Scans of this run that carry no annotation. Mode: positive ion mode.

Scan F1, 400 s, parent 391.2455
<pre>
131.0913|8.6
149.0242|14.5
198.1349|7.2
248.1413|8.0
250.1465|7.6
299.1527|9.7
331.2238|11.3
332.2292|7.5
389.2614|17.8
391.2451|100.0
</pre>

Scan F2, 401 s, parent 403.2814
<pre>
165.0951|13.9
233.1553|12.7
249.1634|13.7
267.1755|11.0
354.2081|13.9
360.2288|32.4
361.2304|12.2
401.2263|17.7
401.2824|15.3
403.2821|100.0
</pre>

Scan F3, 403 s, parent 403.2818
<pre>
129.9862|7.1
140.1314|7.0
273.1339|6.2
303.1612|7.3
326.2247|6.1
332.9472|6.1
360.2297|11.7
365.2085|9.8
401.2303|18.7
403.2819|100.0
</pre>

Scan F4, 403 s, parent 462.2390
<pre>
94.0895|9.2
147.0806|9.8
163.1524|8.5
217.2009|9.2
267.1848|8.8
331.2212|8.8
369.0089|8.9
447.2906|12.5
460.2689|10.6
462.2365|100.0
</pre>

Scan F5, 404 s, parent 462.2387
<pre>
135.0827|2.4
240.1181|2.4
384.2457|3.3
396.2618|2.5
417.7729|2.7
432.0807|3.9
447.2896|2.8
460.3188|5.6
460.4531|2.4
462.2385|100.0
</pre>

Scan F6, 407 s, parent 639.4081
<pre>
230.0389|6.5
299.1143|7.6
330.0380|7.2
331.2248|100.0
332.2281|35.3
403.2480|6.9
586.2961|8.6
596.7346|6.7
637.1325|6.8
639.4082|26.6
</pre>

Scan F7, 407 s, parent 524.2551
<pre>
134.0951|6.6
223.0654|4.6
315.6771|3.8
363.1648|5.4
365.1663|7.4
483.3088|4.5
521.3373|6.0
522.3378|5.7
522.5990|10.5
524.2545|100.0
</pre>

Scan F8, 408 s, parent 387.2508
<pre>
258.1549|30.0
299.2070|13.1
301.1652|14.0
327.0755|14.4
369.1223|14.4
371.2237|13.2
384.2514|15.1
385.2549|49.2
385.2899|18.5
387.2499|100.0
</pre>

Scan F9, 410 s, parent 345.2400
<pre>
123.0815|7.6
133.0971|10.2
145.0996|7.4
147.0813|7.4
156.0908|7.6
171.1131|6.8
217.1945|6.9
243.1520|8.5
343.2233|16.7
345.2384|100.0
</pre>

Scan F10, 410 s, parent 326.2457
<pre>
181.9404|9.4
192.0975|7.1
195.1236|7.1
222.0541|7.3
251.1914|7.8
270.3125|6.9
285.2757|15.1
307.1962|6.9
309.2362|6.9
326.2447|100.0
</pre>

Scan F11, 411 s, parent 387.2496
<pre>
217.0890|15.1
275.2320|14.6
315.1886|17.0
326.2515|15.3
327.0757|21.1
327.2458|25.7
345.2380|16.7
369.1223|19.4
385.2523|20.9
387.2508|100.0
</pre>

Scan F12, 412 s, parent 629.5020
<pre>
113.0898|4.6
206.1198|4.0
216.0992|4.0
326.2445|100.0
327.2464|15.6
331.2241|4.4
344.2528|12.0
345.2534|6.4
517.3275|4.4
629.4983|38.6
</pre>

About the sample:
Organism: Cyanobacteria
MS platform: maXis
Preparation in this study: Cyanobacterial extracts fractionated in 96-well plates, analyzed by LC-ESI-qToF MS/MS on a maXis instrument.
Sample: method: LC-ESI-qToF MS/MS, maXis
Dataset: Cyanobacteria
